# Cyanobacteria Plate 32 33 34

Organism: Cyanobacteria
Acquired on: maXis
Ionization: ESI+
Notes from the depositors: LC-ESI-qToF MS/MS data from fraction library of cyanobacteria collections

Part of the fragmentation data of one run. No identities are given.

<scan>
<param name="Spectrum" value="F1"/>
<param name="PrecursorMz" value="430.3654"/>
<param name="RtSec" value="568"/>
<mz>430.365 391.182</mz>
<intensity>100 4</intensity>
</scan>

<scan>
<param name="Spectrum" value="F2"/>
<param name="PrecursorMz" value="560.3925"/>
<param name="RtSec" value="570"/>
<mz>560.392 558.366 540.421 488.294 448.266 343.130 301.217 285.157 241.127 238.143 224.122 223.153 222.148 209.144 200.160 182.079 151.130 133.104</mz>
<intensity>100 3 2 2 2 2 2 2 2 3 3 3 2 5 2 2 3 2</intensity>
</scan>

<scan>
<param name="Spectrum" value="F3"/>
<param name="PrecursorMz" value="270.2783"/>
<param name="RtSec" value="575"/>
<mz>270.278 268.115 229.218 194.198 172.095 109.100</mz>
<intensity>100 7 16 5 8 10</intensity>
</scan>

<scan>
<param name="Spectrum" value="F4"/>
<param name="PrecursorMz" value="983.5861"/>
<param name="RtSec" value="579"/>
<mz>981.619 632.287 631.274 630.276 629.272</mz>
<intensity>3 3 13 47 100</intensity>
</scan>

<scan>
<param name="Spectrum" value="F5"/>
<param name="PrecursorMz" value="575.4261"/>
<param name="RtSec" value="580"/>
<mz>575.428 573.367 419.302 348.221 347.220 268.120 249.103 237.148 159.120 153.094 109.101</mz>
<intensity>100 12 7 6 15 5 5 7 5 5 7</intensity>
</scan>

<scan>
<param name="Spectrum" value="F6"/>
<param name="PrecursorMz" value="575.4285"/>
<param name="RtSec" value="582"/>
<mz>575.427 573.378 348.221 348.186 347.218 347.184 330.200 329.211 224.108 223.096 203.109 190.063 179.085 168.077</mz>
<intensity>100 4 4 2 22 8 2 2 2 11 3 2 2 2</intensity>
</scan>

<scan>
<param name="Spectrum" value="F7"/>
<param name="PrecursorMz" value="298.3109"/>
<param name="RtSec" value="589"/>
<mz>298.311 257.243</mz>
<intensity>100 12</intensity>
</scan>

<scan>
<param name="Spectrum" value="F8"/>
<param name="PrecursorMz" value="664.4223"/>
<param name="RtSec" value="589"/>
<mz>664.421 661.458 607.286 476.306 475.302 450.288 449.288 385.203 329.240 319.225 218.135 217.144 216.140 119.085</mz>
<intensity>100 8 11 9 39 15 29 7 5 5 11 8 19 5</intensity>
</scan>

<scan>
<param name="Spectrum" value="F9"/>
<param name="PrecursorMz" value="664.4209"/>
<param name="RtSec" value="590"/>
<mz>664.418 662.456 661.456 608.296 607.290 547.264 524.291 476.304 475.304 450.285 449.287 413.260 301.207 218.136 217.144 216.140 207.092 172.096 159.080 149.096 125.096</mz>
<intensity>100 6 13 7 7 7 5 6 22 23 39 7 5 9 8 17 7 5 5 7 5</intensity>
</scan>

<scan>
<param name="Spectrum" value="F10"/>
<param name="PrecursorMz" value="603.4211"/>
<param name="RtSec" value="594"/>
<mz>603.415 601.431 601.373 579.303 548.275 547.268 505.224 492.250 473.227 461.231 460.223 459.210 433.235 301.207 229.004 207.102</mz>
<intensity>39 21 19 11 14 100 20 10 9 9 27 9 12 14 12 16</intensity>
</scan>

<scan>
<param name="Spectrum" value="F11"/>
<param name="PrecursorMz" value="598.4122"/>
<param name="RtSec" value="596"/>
<mz>596.354 413.271 218.137 217.145 216.141 216.055 172.111 163.105 160.079</mz>
<intensity>4 4 17 10 100 4 4 6 8</intensity>
</scan>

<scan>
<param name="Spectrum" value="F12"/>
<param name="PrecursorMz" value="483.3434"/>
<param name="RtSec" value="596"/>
<mz>483.343 481.390 480.547 441.328 413.204 408.357 407.343 254.105 172.097 109.104</mz>
<intensity>100 5 6 5 7 10 10 8 12 5</intensity>
</scan>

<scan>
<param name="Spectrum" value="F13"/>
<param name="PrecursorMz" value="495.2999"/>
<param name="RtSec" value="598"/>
<mz>495.299 493.363 415.274 414.269 413.263 109.076</mz>
<intensity>100 4 13 17 7 3</intensity>
</scan>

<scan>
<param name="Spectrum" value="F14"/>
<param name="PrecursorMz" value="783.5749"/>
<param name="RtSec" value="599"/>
<mz>414.268 413.265 395.304 394.300 393.298 301.140</mz>
<intensity>11 56 4 28 100 6</intensity>
</scan>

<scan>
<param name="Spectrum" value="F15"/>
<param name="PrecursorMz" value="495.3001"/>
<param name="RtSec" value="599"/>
<mz>495.301 493.350 415.274 414.267 413.265 380.355</mz>
<intensity>100 3 6 15 15 5</intensity>
</scan>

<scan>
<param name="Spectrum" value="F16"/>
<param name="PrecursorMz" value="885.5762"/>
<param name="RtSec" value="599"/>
<mz>885.575 497.306 496.305 495.565 495.301 494.565 414.267 413.266 301.143</mz>
<intensity>5 10 34 4 100 6 11 27 4</intensity>
</scan>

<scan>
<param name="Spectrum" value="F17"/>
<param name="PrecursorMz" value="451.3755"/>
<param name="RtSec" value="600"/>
<mz>451.374 414.265 413.337 413.266 301.141 133.103</mz>
<intensity>32 13 5 100 8 3</intensity>
</scan>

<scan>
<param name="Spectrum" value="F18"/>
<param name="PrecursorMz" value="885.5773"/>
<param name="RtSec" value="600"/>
<mz>885.570 883.566 497.320 496.303 495.572 495.368 495.301 494.562 494.358 493.385 491.373 491.331 452.384 451.376 415.270 414.269 413.265 301.147</mz>
<intensity>6 6 5 27 5 13 100 16 15 6 8 7 5 7 6 12 37 6</intensity>
</scan>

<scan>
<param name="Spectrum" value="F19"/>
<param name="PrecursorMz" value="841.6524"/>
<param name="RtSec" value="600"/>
<mz>453.384 452.377 451.377 449.358 415.278 414.269 413.266 301.141</mz>
<intensity>11 24 67 5 7 36 100 11</intensity>
</scan>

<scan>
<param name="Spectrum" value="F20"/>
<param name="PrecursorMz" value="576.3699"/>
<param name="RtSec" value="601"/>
<mz>576.370 574.398 516.367 389.260 388.255 387.251 363.244 362.238 361.236 349.231 347.218 347.182 275.125 257.107 249.109 223.098 219.136 218.137 217.145 216.143</mz>
<intensity>100 1 1 3 5 22 2 10 32 1 3 1 1 1 1 1 2 2 2 6</intensity>
</scan>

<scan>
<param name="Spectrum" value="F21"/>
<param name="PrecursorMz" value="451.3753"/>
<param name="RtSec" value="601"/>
<mz>451.375 449.330 414.270 413.266 411.215 301.139 156.138</mz>
<intensity>58 6 9 100 8 12 8</intensity>
</scan>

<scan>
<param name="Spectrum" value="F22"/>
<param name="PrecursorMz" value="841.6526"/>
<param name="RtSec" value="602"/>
<mz>838.566 585.462 487.384 453.369 452.377 451.375 415.278 414.270 413.265 301.143 291.196 195.101 189.016 171.004</mz>
<intensity>4 4 3 6 14 50 5 28 100 8 7 3 5 5</intensity>
</scan>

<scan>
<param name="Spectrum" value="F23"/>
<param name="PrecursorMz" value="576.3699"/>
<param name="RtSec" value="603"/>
<mz>576.369 574.411 573.381 517.368 389.264 388.305 388.255 387.251 363.245 362.239 361.235 350.239 347.221 345.210 326.177 275.123 273.182 253.205 229.081 223.095 218.138 217.141 216.142 211.100 152.051</mz>
<intensity>100 2 2 3 2 2 8 17 2 12 28 1 4 2 1 1 2 2 1 2 2 2 5 1 1</intensity>
</scan>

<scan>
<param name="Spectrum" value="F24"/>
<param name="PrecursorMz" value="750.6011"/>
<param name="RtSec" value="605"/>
<mz>415.274 414.270 413.267 360.326 301.141</mz>
<intensity>3 28 100 4 12</intensity>
</scan>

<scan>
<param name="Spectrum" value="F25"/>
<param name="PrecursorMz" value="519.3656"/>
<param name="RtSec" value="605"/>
<mz>519.365 517.384 517.353 457.325 264.127 263.125</mz>
<intensity>100 7 9 4 6 26</intensity>
</scan>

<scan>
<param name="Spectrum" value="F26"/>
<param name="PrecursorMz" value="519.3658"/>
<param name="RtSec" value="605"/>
<mz>519.364 517.374 458.333 457.325 264.130 263.125 220.101</mz>
<intensity>100 5 5 5 4 31 3</intensity>
</scan>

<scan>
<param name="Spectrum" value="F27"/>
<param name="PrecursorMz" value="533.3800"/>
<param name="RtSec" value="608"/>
<mz>533.379 531.402 531.358 530.415 530.365 495.297 343.225 317.213 283.186 277.224 275.201 254.099 216.143 209.162 207.095 167.107 163.112 147.117 145.100 107.084 105.063</mz>
<intensity>100 15 20 5 5 5 6 10 9 5 6 7 6 5 5 15 8 8 5 5 5</intensity>
</scan>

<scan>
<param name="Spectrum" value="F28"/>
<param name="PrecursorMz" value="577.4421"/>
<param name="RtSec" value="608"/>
<mz>577.440 575.426 574.416 435.343 388.255 387.249 361.233 350.235 349.234 347.217 331.222</mz>
<intensity>100 47 7 6 5 10 25 5 16 4 5</intensity>
</scan>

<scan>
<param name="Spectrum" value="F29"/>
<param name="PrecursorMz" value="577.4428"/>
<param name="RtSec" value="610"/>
<mz>577.443 575.427 574.412 435.345 413.265 388.246 387.248 362.233 361.233 349.233 347.223 279.226 240.087 211.102 201.126 181.085</mz>
<intensity>100 26 3 4 4 5 9 9 11 15 4 2 3 3 2 4</intensity>
</scan>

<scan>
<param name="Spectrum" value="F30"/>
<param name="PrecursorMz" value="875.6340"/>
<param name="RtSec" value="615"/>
<mz>873.477 872.566 487.370 486.364 485.360 410.475 365.141</mz>
<intensity>5 5 9 19 100 6 6</intensity>
</scan>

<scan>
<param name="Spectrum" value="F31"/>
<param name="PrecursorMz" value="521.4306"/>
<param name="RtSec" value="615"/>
<mz>521.423 519.366 481.340 270.316</mz>
<intensity>62 100 41 45</intensity>
</scan>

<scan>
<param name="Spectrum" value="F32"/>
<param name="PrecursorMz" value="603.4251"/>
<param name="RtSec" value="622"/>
<mz>603.423 601.438 349.196 348.191 347.186 330.183 315.156 304.165 303.158 299.014 249.114 201.092 198.083 197.080 183.109 172.097 169.085 168.078 161.095 153.057 147.115 145.101</mz>
<intensity>40 14 9 33 100 14 8 8 34 9 7 6 5 9 9 10 15 83 11 12 5 15</intensity>
</scan>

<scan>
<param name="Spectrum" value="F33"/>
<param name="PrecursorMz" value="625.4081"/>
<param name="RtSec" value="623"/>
<mz>625.405 623.451 623.388 623.030 622.026 559.405 370.169 369.166 353.162 351.150 314.218 271.092 219.063 208.067 190.059 105.068</mz>
<intensity>44 56 10 9 10 6 23 100 10 5 5 8 8 9 36 7</intensity>
</scan>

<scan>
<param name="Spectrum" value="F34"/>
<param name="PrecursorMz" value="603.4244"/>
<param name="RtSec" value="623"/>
<mz>603.422 601.493 601.421 349.191 348.186 347.186 331.189 330.182 303.158 249.113 197.081 175.111 172.095 169.079 168.078 160.087 155.090 153.055 145.104 143.083 139.073 133.098 125.062</mz>
<intensity>9 4 4 5 29 100 6 9 12 3 5 4 4 13 70 3 4 11 3 5 4 3 4</intensity>
</scan>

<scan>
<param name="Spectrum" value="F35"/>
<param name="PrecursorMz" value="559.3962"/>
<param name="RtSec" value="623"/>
<mz>559.396 557.459 557.390 273.174</mz>
<intensity>100 8 8 7</intensity>
</scan>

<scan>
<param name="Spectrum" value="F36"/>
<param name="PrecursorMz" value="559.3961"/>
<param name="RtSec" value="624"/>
<mz>559.394 557.383 556.363 329.240 302.213 301.209 252.172 247.131</mz>
<intensity>100 8 4 4 5 8 5 4</intensity>
</scan>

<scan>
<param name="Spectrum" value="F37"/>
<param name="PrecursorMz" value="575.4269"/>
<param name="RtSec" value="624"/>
<mz>575.427 573.409 349.225 347.219 339.214 235.129 142.132</mz>
<intensity>100 11 4 6 3 3 2</intensity>
</scan>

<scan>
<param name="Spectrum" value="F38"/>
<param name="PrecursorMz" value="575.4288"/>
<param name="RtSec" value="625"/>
<mz>575.429 573.413 541.395 347.219 275.198 267.189 240.084 235.127 172.097</mz>
<intensity>100 7 2 11 3 2 2 3 2</intensity>
</scan>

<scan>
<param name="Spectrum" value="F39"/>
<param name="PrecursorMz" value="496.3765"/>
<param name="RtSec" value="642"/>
<mz>496.378 494.566 489.808 471.795 336.793 268.114 254.109 242.283 241.134 240.137 186.112 172.101 161.093 131.085</mz>
<intensity>83 100 5 4 5 3 5 6 3 17 5 8 6 5</intensity>
</scan>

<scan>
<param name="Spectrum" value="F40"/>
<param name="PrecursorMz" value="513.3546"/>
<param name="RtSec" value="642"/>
<mz>513.356 511.386 489.805 415.317 301.812 268.115 263.164 172.101</mz>
<intensity>100 5 15 5 4 17 5 8</intensity>
</scan>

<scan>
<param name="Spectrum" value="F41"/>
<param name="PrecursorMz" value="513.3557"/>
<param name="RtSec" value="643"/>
<mz>513.356 489.808 471.794 415.310 263.170 184.887 178.129 145.100 109.066</mz>
<intensity>100 5 5 8 5 6 4 13 6</intensity>
</scan>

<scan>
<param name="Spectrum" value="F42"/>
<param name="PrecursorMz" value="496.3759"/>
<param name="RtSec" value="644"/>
<mz>496.375 494.566 494.392 268.111 241.140 240.135 219.141 172.097 149.058</mz>
<intensity>60 100 4 5 6 12 11 8 7</intensity>
</scan>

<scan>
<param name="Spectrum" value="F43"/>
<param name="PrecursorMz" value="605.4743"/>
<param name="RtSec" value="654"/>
<mz>605.475 603.460 602.443 353.166 351.157 350.240 349.234 347.219 347.182 329.205 236.132 223.096 168.079 145.102 133.103</mz>
<intensity>100 74 12 10 10 13 8 13 13 8 9 14 6 9 6</intensity>
</scan>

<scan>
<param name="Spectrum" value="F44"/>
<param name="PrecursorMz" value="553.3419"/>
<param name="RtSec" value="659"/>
<mz>551.627 551.385 550.631 507.414 499.290 498.281 497.279 441.218 254.299 172.099</mz>
<intensity>8 20 11 6 8 29 100 11 5 5</intensity>
</scan>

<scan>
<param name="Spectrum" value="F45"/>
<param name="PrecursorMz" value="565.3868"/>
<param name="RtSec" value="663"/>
<mz>565.387 563.460 563.413 339.180 338.180 337.178 337.107</mz>
<intensity>15 4 4 4 24 100 5</intensity>
</scan>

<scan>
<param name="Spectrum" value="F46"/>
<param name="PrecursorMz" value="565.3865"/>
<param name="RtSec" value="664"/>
<mz>565.386 563.437 339.182 338.183 337.178 275.224</mz>
<intensity>24 8 12 22 100 3</intensity>
</scan>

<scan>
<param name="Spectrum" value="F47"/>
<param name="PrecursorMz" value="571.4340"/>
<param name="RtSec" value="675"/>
<mz>571.434 569.412 316.201 315.192 287.161 207.101</mz>
<intensity>100 14 6 5 7 7</intensity>
</scan>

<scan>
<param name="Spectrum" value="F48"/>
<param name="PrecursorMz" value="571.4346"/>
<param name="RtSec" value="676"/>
<mz>571.433 569.416 337.105 316.192 315.199 248.135 247.132 246.162 207.100</mz>
<intensity>100 8 5 7 5 10 9 6 6</intensity>
</scan>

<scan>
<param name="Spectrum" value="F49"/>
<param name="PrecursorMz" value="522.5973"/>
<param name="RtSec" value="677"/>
<mz>522.597</mz>
<intensity>100</intensity>
</scan>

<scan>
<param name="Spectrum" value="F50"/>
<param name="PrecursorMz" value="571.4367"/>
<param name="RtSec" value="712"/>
<mz>317.200 316.199 315.195 313.179 273.152 221.120 209.121 195.102 193.125 175.078 169.083 168.080 167.065 162.138 161.132 161.096 153.057 147.121 145.100 139.077 139.040 125.061 121.100 119.088 111.043 107.086</mz>
<intensity>6 40 100 4 3 7 5 4 5 4 5 4 5 5 23 3 5 6 6 5 8 3 4 5 3 3</intensity>
</scan>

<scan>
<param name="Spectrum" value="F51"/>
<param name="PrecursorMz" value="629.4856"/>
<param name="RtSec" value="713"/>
<mz>629.479 316.198 315.195 223.130 208.106 162.137 161.132 153.055 151.077 147.117 133.101</mz>
<intensity>10 28 100 4 3 4 14 4 3 4 6</intensity>
</scan>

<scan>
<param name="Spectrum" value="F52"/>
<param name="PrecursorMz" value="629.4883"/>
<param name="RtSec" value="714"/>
<mz>317.201 316.198 315.196 161.133 155.068 153.053 125.059</mz>
<intensity>8 21 100 13 5 4 4</intensity>
</scan>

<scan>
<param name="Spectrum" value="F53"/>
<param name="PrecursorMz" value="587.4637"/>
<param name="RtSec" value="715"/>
<mz>587.466 585.470 572.479 337.184</mz>
<intensity>100 6 5 9</intensity>
</scan>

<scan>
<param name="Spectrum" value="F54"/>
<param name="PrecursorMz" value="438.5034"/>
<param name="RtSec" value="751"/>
<mz>438.503 373.220 270.319</mz>
<intensity>100 5 6</intensity>
</scan>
